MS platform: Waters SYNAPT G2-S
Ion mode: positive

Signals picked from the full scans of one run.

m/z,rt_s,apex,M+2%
384.117,434,3.7e3,-
444.147,434,6.8e2,-
402.086,434,6.4e2,-
383.298,435,3.1e3,-
330.174,435,1.3e3,-
218.154,435,5.9e2,-
616.462,438,5.0e2,-
1169.128,439,4.9e2,-
225.184,440,4.8e2,-
336.250,440,4.3e2,-
1036.958,442,4.7e2,-
219.138,443,1.2e3,-
371.257,443,6.5e2,-
424.305,443,6.3e2,-
415.211,444,5.1e3,-
350.254,444,1.2e3,-
424.309,444,4.2e2,-
633.356,445,2.2e3,-
973.481,446,6.5e2,-
268.263,451,7.4e3,-
329.316,451,1.7e3,-
337.234,451,7.1e2,-
972.476,452,1.1e3,-
353.208,452,4.2e2,-
346.310,454,1.5e3,-
357.168,454,5.0e2,-
307.187,455,1.5e3,-
249.182,455,4.8e2,-
435.199,456,1.3e3,-
229.086,457,6.3e2,-
175.133,458,6.7e3,-
103.076,458,6.1e3,-
375.213,458,1.4e3,-
337.258,458,6.5e2,-
408.311,460,8.6e2,-
413.266,461,1.5e3,-
973.470,462,5.4e2,-
355.263,463,7.0e3,-
374.327,463,1.8e3,-
451.316,463,7.9e2,-
373.273,464,4.4e3,5
242.284,464,5.6e2,-
732.545,464,4.5e2,-
823.312,466,4.6e3,-
840.291,466,1.2e3,-
494.324,466,1.1e3,-
414.268,466,4.7e2,-
818.354,467,1.3e3,-
974.492,468,6.0e2,-
972.479,470,1.2e3,-
327.078,473,1.7e3,-
568.341,474,1.4e3,-
318.240,475,1.3e3,-
289.154,477,2.3e3,-
522.345,477,1.8e3,-
790.588,477,6.8e2,-
502.330,477,4.6e2,-
363.099,477,4.5e2,-
365.136,479,2.1e3,-
374.341,479,6.1e2,-
413.136,480,5.0e2,-
596.333,481,3.4e3,-
212.237,481,1.2e3,-
318.240,481,1.1e3,-
119.086,481,6.6e2,-
413.270,481,4.2e2,-
296.295,484,2.4e3,-
381.109,487,2.3e3,-
335.219,487,1.1e3,-
163.075,487,9.2e2,-
351.192,487,6.1e2,-
105.034,487,5.3e2,-
240.268,488,5.6e3,-
269.209,488,1.2e3,-
608.402,488,1.1e3,-
848.629,488,4.4e2,-
283.263,489,2.2e3,-
400.341,489,1.3e3,-
776.535,490,2.7e3,11
429.282,490,1.7e3,-
820.562,490,1.1e3,-
709.411,490,7.2e2,-
313.275,490,6.7e2,-
423.238,490,5.9e2,-
864.590,490,5.7e2,-
606.387,490,5.2e2,-
395.206,491,6.2e3,-
473.308,491,5.6e3,-
732.509,491,4.6e3,10
518.322,491,4.4e3,-
484.253,491,3.0e3,-
286.310,491,2.7e3,-
489.282,491,2.0e3,-
451.325,491,1.5e3,-
467.227,491,1.0e3,-
445.258,491,7.4e2,-
490.282,491,4.9e2,-
693.439,491,4.5e2,-
671.451,491,4.2e2,-
688.483,492,7.2e3,11
227.200,492,4.0e3,-
649.412,492,1.1e3,-
671.461,492,5.5e2,-
753.433,492,4.2e2,-
517.334,493,8.9e3,-
556.405,493,7.8e3,5
495.352,493,5.3e3,-
539.378,493,5.2e3,-
533.308,493,5.0e3,9
577.334,493,3.5e3,8
583.404,493,2.9e3,-
512.378,493,2.7e3,-
621.360,493,2.0e3,-
665.386,493,1.4e3,-
978.385,493,4.6e2,-
372.346,494,5.0e3,-
561.360,494,4.4e3,-
605.387,494,2.3e3,-
627.430,494,1.3e3,-
400.341,494,1.3e3,-
812.441,495,5.0e2,-
255.231,495,4.4e2,-
328.321,495,4.4e2,-
301.140,496,4.4e3,-
304.300,496,2.4e3,-
428.373,497,7.0e2,-
320.256,498,6.7e2,-
540.363,498,6.2e2,-
522.354,499,8.4e3,-
973.482,499,4.4e2,-
378.261,502,5.2e2,-
358.368,503,2.0e3,-
702.496,504,8.9e2,-
614.446,505,2.2e3,-
570.419,506,2.4e3,-
526.395,506,2.2e3,-
227.201,507,5.0e3,-
355.245,507,2.0e3,-
482.373,507,9.0e2,-
371.221,507,5.6e2,-
508.375,508,3.9e3,-
597.084,508,3.2e3,-
283.224,508,2.3e3,-
228.232,508,1.1e3,-
593.127,508,7.3e2,-
401.237,508,5.2e2,-
766.528,508,4.5e2,-
722.503,509,7.1e2,-
686.467,509,5.3e2,-
495.357,509,4.2e2,-
634.452,510,2.1e3,-
268.300,510,1.8e3,-
678.478,510,1.1e3,-
590.425,511,2.5e3,6
546.400,511,2.3e3,-
313.214,511,1.6e3,-
329.189,511,4.6e2,-
291.231,511,4.5e2,-
502.374,512,2.6e3,-
331.224,512,2.0e3,-
458.347,512,1.3e3,-
428.374,512,9.9e2,-
375.251,512,9.7e2,-
441.320,512,9.2e2,-
598.415,512,5.4e2,-
271.153,512,5.3e2,-
391.223,512,5.0e2,-
311.295,513,1.0e3,-
397.295,513,7.7e2,-
347.197,513,4.3e2,-
566.381,514,3.8e3,-
369.347,515,8.9e2,-
282.279,515,8.1e2,-
366.240,515,7.8e2,-
526.390,515,6.7e2,-
595.371,515,6.6e2,-
312.362,516,6.4e3,-
309.204,516,9.1e2,-
428.371,516,8.5e2,-
324.326,516,6.0e2,-
400.379,518,3.0e3,-
363.251,518,1.3e3,-
379.225,518,1.1e3,-
615.484,520,4.2e2,-
297.240,521,3.1e3,-
776.572,521,8.8e2,-
659.512,521,4.4e2,-
732.548,522,1.5e3,-
383.362,522,7.2e2,-
644.494,523,3.3e3,-
688.519,523,2.1e3,-
702.535,523,6.4e2,-
444.405,523,5.5e2,-
600.467,524,6.2e3,-
672.524,524,1.0e3,-
305.245,524,5.5e2,-
333.299,524,4.4e2,-
297.240,526,5.9e3,-
451.362,526,4.8e3,-
133.086,526,1.1e3,-
